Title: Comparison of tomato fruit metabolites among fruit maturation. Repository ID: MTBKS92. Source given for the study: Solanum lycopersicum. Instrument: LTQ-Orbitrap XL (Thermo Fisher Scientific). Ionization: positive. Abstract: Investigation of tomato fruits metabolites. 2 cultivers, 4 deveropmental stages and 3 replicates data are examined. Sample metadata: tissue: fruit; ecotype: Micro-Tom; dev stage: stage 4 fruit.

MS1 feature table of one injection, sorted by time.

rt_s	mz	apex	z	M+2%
1058	581.187	1.9e5	1	-
1058	563.176	7.1e4	1	-
1058	622.145	4.1e4	2	-
1058	327.326	3.8e4	-	-
1060	449.108	2.0e5	-	-
1060	630.134	1.3e5	2	-
1060	325.057	8.9e4	2	-
1060	152.790	8.5e4	-	-
1060	626.171	8.0e4	1	-
1060	523.138	6.5e4	-	-
1060	644.320	5.8e4	2	-
1060	224.055	4.1e4	-	-
1060	638.120	3.9e4	2	-
1060	814.459	3.9e4	1	-
1061	333.044	7.0e4	-	-
1061	935.211	5.2e4	2	-
1061	664.072	4.9e4	-	-
1061	649.116	4.2e4	1	-
1061	1245.273	4.0e4	1	-
1061	1219.435	4.0e4	1	-
1061	307.991	3.9e4	-	-
1061	815.182	3.6e4	-	-
1062	665.080	6.6e4	1	-
1062	1003.403	6.5e4	1	-
1062	695.113	4.1e4	-	-
1062	492.244	3.5e4	-	-
1064	551.139	3.8e4	-	-
1066	272.186	7.6e4	1	-
1066	446.181	3.5e4	-	-
1067	434.238	1.7e5	1	-
1067	785.936	7.0e4	-	-
1069	785.736	9.5e4	-	-
1069	785.535	8.8e4	-	-
1069	981.918	5.4e4	-	-
1069	641.171	5.1e4	-	-
1069	981.667	3.9e4	2	-
1071	1344.404	6.6e4	1	-
1071	786.136	5.7e4	-	-
1071	785.335	3.9e4	-	-
1074	195.088	2.3e5	-	-
1074	433.113	8.8e4	1	-
1076	230.102	1.8e5	-	-
1076	663.192	1.4e5	1	-
1076	825.245	5.4e4	1	-
1078	436.218	2.4e5	1	-
1078	595.166	1.9e5	1	-
1078	535.202	8.4e4	1	-
1078	287.055	6.4e4	-	-
1078	608.234	5.3e4	1	-
1078	385.092	4.4e4	-	-
1080	1123.678	4.6e4	-	-
1080	126.055	3.9e4	-	-
1080	506.223	3.8e4	-	-
1080	218.081	3.5e4	-	-
1082	314.139	2.0e5	1	-
1083	659.325	2.6e5	2	-
1083	330.134	1.7e5	1	-
1083	815.462	6.1e4	-	-
1083	652.405	3.5e4	-	-
1085	632.320	1.2e5	2	-
1085	629.208	9.0e4	1	-
1085	224.186	6.8e4	-	-
1085	452.213	5.5e4	-	-
1085	252.217	4.6e4	-	-
1085	265.023	4.1e4	-	-
1085	177.055	3.6e4	-	-
1087	207.159	2.0e5	1	-
1089	626.244	5.3e4	1	-
1089	609.218	3.9e4	-	-
1091	976.511	2.2e5	1	18
1091	151.096	5.1e4	-	-
1093	650.390	1.1e5	1	-
1093	1268.591	1.1e5	1	-
1093	465.103	9.6e4	1	-
1093	644.816	6.1e4	-	-
1093	624.374	5.4e4	-	-
1093	549.278	3.9e4	-	-
1093	553.773	3.6e4	2	-
1095	195.088	2.6e5	-	-
1095	652.318	1.8e5	2	-
1095	219.102	1.6e5	-	-
1095	237.112	1.0e5	-	-
1095	848.224	8.5e4	1	-
1095	830.453	8.3e4	1	-
1095	790.459	6.7e4	1	-
1095	523.217	6.1e4	-	-
1095	540.244	5.6e4	-	-
1095	570.254	4.5e4	-	-
1097	647.325	1.7e5	2	-
1097	827.335	4.4e4	1	-
1097	280.995	3.4e4	-	-
1099	652.413	3.5e4	-	-
1101	506.202	1.5e5	1	-
1103	788.443	2.0e5	1	-
1103	626.390	5.8e4	1	-
1103	448.218	3.9e4	-	-
1103	269.138	3.7e4	-	-
1103	1182.351	3.5e4	1	-
1105	1228.596	1.1e5	1	-
1105	517.275	4.8e4	-	-
